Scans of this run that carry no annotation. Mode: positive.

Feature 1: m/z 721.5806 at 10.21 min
10-50%	136.0714 144.0445 200.9503 214.1150 226.9521 230.1058 315.2324 400.2333 410.7554 415.2482 430.9052 447.9084 454.3237 514.8981 524.3373 574.4255 657.1477 717.5148 719.8196
>50%	718.5158 718.8143 719.4981

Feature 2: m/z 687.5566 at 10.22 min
>50%	131.0856 278.1976 375.2226 407.0856 409.2176 412.2611 462.8204 523.9182 547.7259 558.3859 563.3514 567.3225 615.2721 628.5381 656.3929 683.4196 684.4700 684.5474 684.5884 684.9246 685.4038 685.4764

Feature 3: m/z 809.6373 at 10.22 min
10-50%	158.9664 249.1131 272.1586 362.9288 373.1056 465.2122 471.2878 495.2800 497.3060 568.3088 570.3314 583.3401 681.4918 693.9164 765.1026 782.7670 789.5850 805.5320 806.6541 807.0532
>50%	184.0743 807.5203

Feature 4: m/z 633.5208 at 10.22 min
10-50%	111.0808 127.0437 158.9649 164.9215 201.1507 288.9264 363.9265 408.1945 431.9345 494.7089 497.3192 498.8971 566.8759 606.0443 630.4489 630.5598 631.3353 631.4552 631.5675
>50%	226.9511 362.9254 430.9144

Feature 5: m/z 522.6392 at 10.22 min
10-50%	252.8740 279.0845 283.2620
>50%	140.9234 142.9398 169.1054 210.0695 268.3005 270.3120 282.3183 286.0822 289.1802 295.1972 303.9449 320.8677 382.1967 388.1365 438.7369 452.3917 479.2829 520.3580 520.3986

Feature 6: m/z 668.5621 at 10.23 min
10-50%	226.9518 362.9224 599.4362
>50%	311.2920 443.2961 468.3277 579.2593 580.2558

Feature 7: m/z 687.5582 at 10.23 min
10-50%	106.9506 119.0955 153.0705 171.1324 177.8400 198.0806 216.9194 226.2643 226.9535 264.8437 336.8779 358.2622 364.0290 429.3471 574.8977 594.4268 666.7673 685.5489
>50%	200.9531 684.4831 685.4753 685.4960

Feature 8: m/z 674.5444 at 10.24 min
10-50%	200.9503 243.1194 274.1467 299.1178 301.1690 335.2801 338.3409 362.9250 529.6224 561.3992 604.3210 631.0220 642.4277 646.5297 670.8894 671.4041 672.1241 672.3901 672.5279 672.5914
>50%	670.5098 671.5186

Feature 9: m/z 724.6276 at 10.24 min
<10%	170.1265 218.9639 226.9482 227.2055 261.1327 284.3145 288.1523 305.1673 313.1760 325.2740 387.2784 412.0348 430.9111 437.3084 438.3035 620.3979 678.1142 685.4374 687.0509 722.4503
10-50%	722.5256
>50%	721.5214

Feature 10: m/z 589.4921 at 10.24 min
10-50%	98.0364 127.0340 158.9634 164.9171 209.9109 226.9520 245.1123 246.8569 249.1538 272.0750 282.2581 377.1986 465.2980 511.2652 554.8835 572.4908 586.8681 587.3680
>50%	184.8875 320.8595 388.8482 587.4259

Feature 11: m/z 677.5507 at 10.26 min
10-50%	156.0739 172.0969 184.1064 199.0987 200.1105 223.0848 232.1326 273.2315 339.3423 346.7851 430.9211 474.3207 493.1609 516.2566 522.4297 607.3900 638.2483 653.8359 673.4818 675.2233
>50%	674.4856 675.4882

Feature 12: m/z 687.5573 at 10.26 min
10-50%	158.9659 195.1036 208.1387 243.9390 310.0917 376.3179 392.2124 399.1868 402.9367 403.2603 411.1465 413.1058 505.3119 554.4897 662.4274 662.8832 684.6119
>50%	362.9211 430.9152 684.5456 685.4376 685.5013

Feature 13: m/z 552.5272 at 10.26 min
10-50%	94.0332 131.0878 135.1144 171.0621 240.1530 284.2943 298.3430 325.2991 413.1947 418.8647 466.9003 483.3515 513.0303 532.2908 536.4720 549.4128 550.2760 550.3099
>50%	535.4556 549.2880 550.4081 550.6206

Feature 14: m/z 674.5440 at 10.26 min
10-50%	125.0576 151.1293 170.0901 177.1481 202.0830 208.2043 213.1406 215.0882 217.1362 259.0531 270.0372 308.1954 349.2277 385.1861 448.2660 526.1584 627.4857 671.3912 671.5095
>50%	158.9671 338.3366 670.5099

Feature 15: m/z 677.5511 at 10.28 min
10-50%	140.0672 171.0647 199.1069 200.9533 214.1295 215.0857 264.8501 291.1529 337.1737 345.2454 434.3464 474.9559 569.3005 605.4025 670.9152 674.5900 675.4064
>50%	226.9503 673.4899 674.4861 675.4753 675.5453

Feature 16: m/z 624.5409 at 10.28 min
10-50%	102.9148 142.9413 174.1443 225.7408 226.9503 239.2317 284.8214 309.2848 312.2962 313.2957 338.8420 340.1105 356.9113 359.2408 399.2749 430.9070 435.2634 585.4998 604.4958 621.4389 622.5099
>50%	311.2926

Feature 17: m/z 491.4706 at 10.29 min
10-50%	175.9081 219.9308 221.2075 222.1199 226.9521 247.1539 253.2981 342.3491 385.2565 402.4017 404.9124 415.3292 438.3326 448.3545 473.3202 487.7582
>50%	239.1513 270.3120 488.8410 488.8971 489.2898 489.3391

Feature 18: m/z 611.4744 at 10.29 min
>50%	135.1191 177.1269 231.0546 270.2498 272.2030 298.2752 311.2939 312.2945 313.2288 336.9274 345.2356 355.1766 362.9250 416.6807 547.3672 568.7119 568.8021 591.3549 608.5295 608.9283 609.4113 609.4446

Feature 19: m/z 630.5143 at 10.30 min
10-50%	103.0523 156.0740 174.0894 200.1290 214.1472 215.1034 226.9525 230.1060 243.1196 251.1747 301.0933 339.6743 345.1942 358.8315 359.2575 430.9818 463.4460 627.3967 628.3740
>50%	626.4907 627.4924 628.5160

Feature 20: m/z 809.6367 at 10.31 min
10-50%	229.1441 301.0934 373.1059 495.2893 497.3152 498.3047 569.3240 631.5533 634.6046 670.4211 679.3971 681.4096 682.4069 723.4563 727.3547 761.4786 785.5425 791.5377 805.5817
>50%	184.0751 226.9543 807.5108

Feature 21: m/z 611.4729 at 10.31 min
10-50%	177.1112 200.9505 226.9519 236.2377 243.1662 246.2197 248.2378 302.2204 311.2916 336.9313 346.2471 394.7232 475.2492 531.3599 575.3898 608.9482 609.4399 609.5666
>50%	158.9660 548.7886 608.5171 609.0955

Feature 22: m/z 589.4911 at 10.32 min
<10%	127.0371 133.0937 171.0608 199.0931 252.8751 353.1997 372.2647 388.8522 420.4184 447.2644 447.2939 453.3534 463.3055 525.2952 553.3993 554.3859 573.2344 586.5203 587.5520
10-50%	585.4335
>50%	586.4364 587.4423

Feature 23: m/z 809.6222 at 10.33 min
10-50%	184.0710 217.1805 226.9547 243.0816 301.0909 335.2175 371.1654 443.1833 465.2172 475.3340 498.3129 570.3280 583.3578 625.3903 651.4120 669.4066 722.4482 723.4448 807.5343
>50%	497.3057 569.3285 721.4494

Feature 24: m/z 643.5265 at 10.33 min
10-50%	226.2243 226.9538 234.1443 251.0896 257.8314 374.8761 442.8734 447.9675 501.4196 507.7757 549.2549 609.7637 611.4359 611.9398 613.4052 619.3781 640.8659 640.9398 641.5381
>50%	306.8942 640.4582 641.4509

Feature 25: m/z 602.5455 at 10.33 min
10-50%	158.9652 186.1372 198.1844 214.1618 225.1077 226.9485 231.1970 255.2308 258.1223 267.1449 284.8083 306.8977 358.2906 523.2764 558.3347 570.3271 576.2542 596.4183 599.4045 600.8682
>50%	226.2157 227.2019

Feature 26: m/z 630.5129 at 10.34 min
10-50%	146.1154 164.9191 171.0623 183.1036 200.1361 201.1396 227.2114 286.1127 294.9343 351.1011 467.3727 468.3757 507.3278 598.1836 611.4085 611.5118 627.3799 627.6760
>50%	226.9518 362.9276 627.5151 628.5203

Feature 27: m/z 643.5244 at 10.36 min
10-50%	158.9685 170.1656 172.1467 311.2916 412.3260 447.8073 484.3762 540.2078 577.3499 624.4395 640.4471 641.3091 641.9415
>50%	226.9527 230.0354 363.1995 448.8185 509.3148 611.4252 611.9299 640.9435 641.4645

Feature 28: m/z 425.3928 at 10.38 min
>50%	235.1226 237.1775 288.9218 341.1943 360.3181 385.1709 386.1948 408.3918 423.3067 423.3365 423.4839 423.7664

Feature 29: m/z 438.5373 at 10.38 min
10-50%	160.9012 238.9029 253.0102 288.9232 341.3597 356.2578 372.1624 396.2229 399.8992 436.3938
>50%	100.0763 204.7937 301.1037 323.3464 325.2097 371.1703

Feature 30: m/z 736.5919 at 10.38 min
10-50%	97.0323 226.9527 227.9558 264.9216 275.0966 294.9342 302.2027 362.9295 430.7587 438.1622 494.5602 509.5977 514.3387 572.4937 579.2769 669.4729 705.4625 728.9655 732.8281 734.4234 734.5482
>50%	733.5450

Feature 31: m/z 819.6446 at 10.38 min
10-50%	158.9610 182.0576 199.1689 203.0549 310.2988 377.1642 524.8300 538.3318 582.3317 649.2147 743.0281 749.5458 755.4004 817.0508 817.5188
>50%	226.9536 305.1675 815.5474 815.6375 816.0492 816.5509 816.6125

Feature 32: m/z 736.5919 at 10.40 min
10-50%	158.9667 203.0574 226.9491 298.2171 353.2707 362.9150 430.9154 441.3293 482.3070 486.8099 573.0151 671.8490 675.7488 695.3434 701.5014 732.5015 733.4734 734.0103 734.4865
>50%	732.9941 733.5391 734.5490

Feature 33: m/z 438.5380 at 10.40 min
>50%	211.0023 214.2579 232.8975 240.0977 242.2852 266.1246 271.0685 271.1570 275.8430 288.2472 288.8556 330.2277 341.3560 343.2262 352.0898 371.1683 436.2845 436.3664 436.5351

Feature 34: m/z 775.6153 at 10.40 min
10-50%	121.8431 167.0109 223.2069 271.1176 358.2060 430.9103 438.5040 501.3838 520.3629 522.2574 538.4056 566.8869 730.7879 755.5723 763.4747 771.4889 771.5952 772.5351 772.8557 773.5413
>50%	158.9674 226.9518

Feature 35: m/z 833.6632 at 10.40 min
10-50%	216.9196 220.9325 233.9159 270.2387 362.9272 393.2026 430.9104 459.9655 481.2893 492.3979 496.5670 531.2360 693.0261 745.4633 765.5375 830.5418 831.6313
>50%	146.9813 226.9508 494.5700 495.5728 831.5409

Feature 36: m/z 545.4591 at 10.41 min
10-50%	152.1292 174.1576 199.0959 240.1378 242.9242 269.0966 270.9680 274.2392 277.2750 336.9330 342.3531 362.9405 374.3445 395.1977 409.3696 501.3392 512.3550 541.3771 542.8195 543.3647 543.4100
>50%	542.4083

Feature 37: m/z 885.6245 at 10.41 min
10-50%	158.9660 164.9321 165.0955 179.1082 187.0722 270.2435 415.1471 535.3303 591.2593
>50%	286.2506 295.2110 362.9253 438.2247 493.2012 631.3287 657.3362 821.5846 881.5745 881.6310 882.5823 882.6356 883.6078

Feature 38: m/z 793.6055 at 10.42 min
10-50%	226.9494 243.0865 243.9457 321.8598 370.8724 441.2167 497.3731 498.3102 522.8968 535.2938 537.2993 538.3072 557.3010 588.5187 592.8126 709.9916 721.5187 755.5071 790.5285 790.5680
>50%	497.3077 791.5229

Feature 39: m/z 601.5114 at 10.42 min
<10%	226.2176 496.3086 555.7279 598.4169
10-50%	115.1143 142.9382 144.9319 162.9523 170.1532 214.1502 215.1531 226.9497 231.1910 362.9305 557.3235 558.3261 570.8502 598.4612 598.9075 599.5020 599.8720
>50%	599.4487

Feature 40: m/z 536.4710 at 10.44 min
10-50%	133.0869 255.0878 257.1386 312.2967 336.2458 336.9259 356.1378 400.9029 480.3689 485.5948 496.3042 534.6265
>50%	311.2955 399.9472 451.7932 471.7811 519.4241 529.3896 533.3804 533.5688 534.4915 534.5220

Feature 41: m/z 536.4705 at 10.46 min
>50%	142.9411 158.9612 221.2020 221.9573 224.0880 243.9396 253.8277 255.0815 270.3190 298.2654 306.8246 311.2909 312.3249 319.2271 335.2952 352.8073 510.3396 520.5687 533.3882 533.4739 534.3391 534.8613

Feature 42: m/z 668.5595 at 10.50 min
10-50%	175.1176 259.2361 355.0872 365.0972 447.9172 566.8779 579.5599 597.5076 628.8933 629.6121 635.3721 637.8926 656.5163 664.9409 665.4828 666.5652
>50%	226.9520 362.9274 430.9171 655.5305 666.4651 666.9567

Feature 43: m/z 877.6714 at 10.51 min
10-50%	158.9676 197.1325 212.0934 226.9474 236.1887 304.1116 306.9045 315.1920 315.2396 317.9375 430.9239 495.5651 548.4453 710.5054 711.6357 749.4692 842.5693 874.5593 875.5546 875.6188
>50%	747.4606 748.4634

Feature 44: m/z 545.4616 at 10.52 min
10-50%	158.9610 188.0723 226.9534 235.1592 235.2111 242.9210 262.2563 293.1332 352.0188 388.8623 413.3771 431.3453 511.8191
>50%	113.1309 185.9010 249.2325 263.2594 357.1447 451.3767 510.3391 542.4115 543.3900

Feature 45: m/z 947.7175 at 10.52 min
10-50%	203.2134 311.2529 519.2468
>50%	205.1383 213.1263 226.9503 282.8905 319.1557 376.9438 448.2916 468.7859 490.2888 522.5939 527.2122 566.8985 597.4000 694.2995 882.6750 932.5487 943.7006 944.7245 945.0964

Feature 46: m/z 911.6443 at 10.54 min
10-50%	142.9385 216.9253 300.2099 331.0851 347.0987 438.5245 453.2683 495.5677 506.2654 566.4983 591.2584 657.3431 658.3418 659.3414 788.8696 812.7277 847.5670 889.2328 907.6469 908.6102 909.6460
>50%	494.5644

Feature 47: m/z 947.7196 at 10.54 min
10-50%	120.9879 158.9598 167.1034 227.9541 240.7271 440.2304 441.2915 494.5632 510.8605 548.2291 578.3287 630.8252 650.3049 660.8206 666.7471 711.2215 786.6970 829.7435
>50%	226.9544 430.9196 943.6766 945.5978

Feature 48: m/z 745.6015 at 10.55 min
10-50%	158.9559 203.0687 205.1098 318.1539 353.2107 377.1988 414.7213 419.1949 430.2383 458.1960 483.1987 494.5735 627.2718 647.9069 709.3865 710.4628 710.9774 720.8164 741.5257 743.5508
>50%	226.9502 743.5114

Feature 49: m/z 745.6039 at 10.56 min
>50%	158.9708 163.0361 233.1800 252.8773 315.2786 353.2520 362.9254 404.9088 472.9095 494.5647 508.5786 538.8121 598.3831 607.0739 677.5009 709.3735 709.4453 710.4883 710.9899 742.5370 743.5089 743.6159

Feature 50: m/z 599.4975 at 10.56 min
10-50%	241.1071 250.2483 281.2430 291.1973 322.2882 347.3045 347.7942 404.9008 406.7729 541.9807 555.0435 558.3253 559.3344 559.3743 562.6641 596.4668 597.3915 597.5251
>50%	142.9395 226.9558 555.3134 557.3237

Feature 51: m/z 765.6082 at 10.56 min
10-50%	158.9640 231.1577 336.8161 362.9329 428.2649 452.2863 513.9237 557.3402 558.3351 702.8627 732.5152 757.5209 761.6725 762.5339
>50%	226.9539 277.2196 497.3176 498.8975 566.8862 761.5200 762.4838 763.5272

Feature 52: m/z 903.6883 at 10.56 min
10-50%	158.9644 184.0067 271.1472 312.3176 324.2605 349.1649 371.1559 437.2006 550.7482 581.4917 625.4445 634.8759 653.5480 681.4716 702.8643 712.1987 739.6474 770.8492 886.5118 901.5945
>50%	226.9511 362.9192

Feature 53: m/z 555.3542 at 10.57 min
10-50%	66.9072 144.9336 208.1792 222.1113 226.9519 282.3186 296.9505 337.1741 354.9015 358.2851 372.9099 387.0047 501.7626 504.8697 536.5143 552.3560 552.4003 552.9031 553.3325 553.5178
>50%	142.9386 553.3812

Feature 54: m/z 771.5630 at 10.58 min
10-50%	149.1302 158.9624 273.2220 285.1878 313.2726 319.1309 362.9262 430.9106 463.2875 493.2792 494.2842 494.5545 498.9055 507.1436 519.2888 545.2423 566.8893 589.4689 634.8679 769.5345 769.9821
>50%	226.9527

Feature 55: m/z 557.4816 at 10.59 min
<10%	142.9598 192.8673 196.8560 218.2231 227.2294 254.7160 262.2177 274.2623 284.9123 334.6722 352.8893 475.3273 494.2625 510.3392 526.8560 536.5143 554.3726 555.5130 555.8373
10-50%	142.9392 555.3040
>50%	555.4213

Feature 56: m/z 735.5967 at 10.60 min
10-50%	158.9607 269.9623 273.1101 312.3071 325.1560 430.9176 461.1827 480.4080 495.5751 498.4208 499.3630 536.3346 563.6841 574.4404 689.5470 701.4383 732.7916
>50%	226.9541 362.9247 732.4938 733.0052 733.5435

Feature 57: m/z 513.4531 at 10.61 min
<10%	142.9386 188.0669 205.0187 264.7241 300.2824 306.8944 378.8316 445.3348 450.1559 471.7938 492.5386 507.2825 510.2043 510.3366 511.5023 511.5378
10-50%	242.9278 308.8936 510.4066 510.5569 511.3286
>50%	511.3984

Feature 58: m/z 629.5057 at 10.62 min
10-50%	142.0623 155.0720 172.8759 185.1380 189.8668 198.1928 226.9507 260.1210 273.1923 287.1469 292.2441 326.8734 359.2426 499.3719 560.3677 567.8634 580.0099 626.4052 627.4318
>50%	364.2951 626.4875 627.5170

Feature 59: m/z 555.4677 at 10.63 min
10-50%	217.1044 254.1416 327.1506 371.1676 406.8373 427.4285 432.0485 457.3161 463.2235 482.1674 506.3222 508.3389 516.9191 551.3044 551.6788 552.4449 552.6056 553.4640 553.7715
>50%	142.9381 553.3815 553.8840

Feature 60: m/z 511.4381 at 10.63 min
10-50%	184.8851 216.1525 226.9462 253.8721 256.2906 262.9078 271.3242 306.9048 308.8775 323.1964 385.1790 404.7489 441.2906 464.2691 472.3517 474.2782 479.3271 492.5742 509.3095 509.8631
>50%	508.5813 509.5790

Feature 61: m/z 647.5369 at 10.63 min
10-50%	105.0700 106.9570 158.9636 164.0439 226.9511 306.8998 358.1949 392.2879 601.4197 611.9299 612.9423 613.8787 615.3784 623.0583 628.4791 630.4960 644.3719 644.4437 644.7559 644.9417 645.9570
>50%	645.4893

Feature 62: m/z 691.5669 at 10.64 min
10-50%	142.9395 158.9602 171.1353 278.1515 309.2763 357.1111 420.8860 421.8927 489.4128 507.3411 523.4044 554.8610 557.3258 655.4428 656.3428 688.4711 688.5808 688.9726 689.4196 689.5934 689.9968
>50%	689.5123

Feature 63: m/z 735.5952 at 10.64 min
10-50%	105.0700 158.9611 206.2229 267.2849 271.1473 339.2602 362.9263 430.9177 479.2400 494.5631 498.9255 539.3483 667.4313 692.7960 732.4461 733.5001 733.6733 733.9976
>50%	226.9508 732.4998 733.0025 733.5479

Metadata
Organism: Cyanobacteria
Instrument: maXis
Preparation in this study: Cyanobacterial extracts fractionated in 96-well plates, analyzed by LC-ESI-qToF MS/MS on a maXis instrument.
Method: LC-ESI-qToF MS/MS, maXis
Dataset: Cyanobacteria
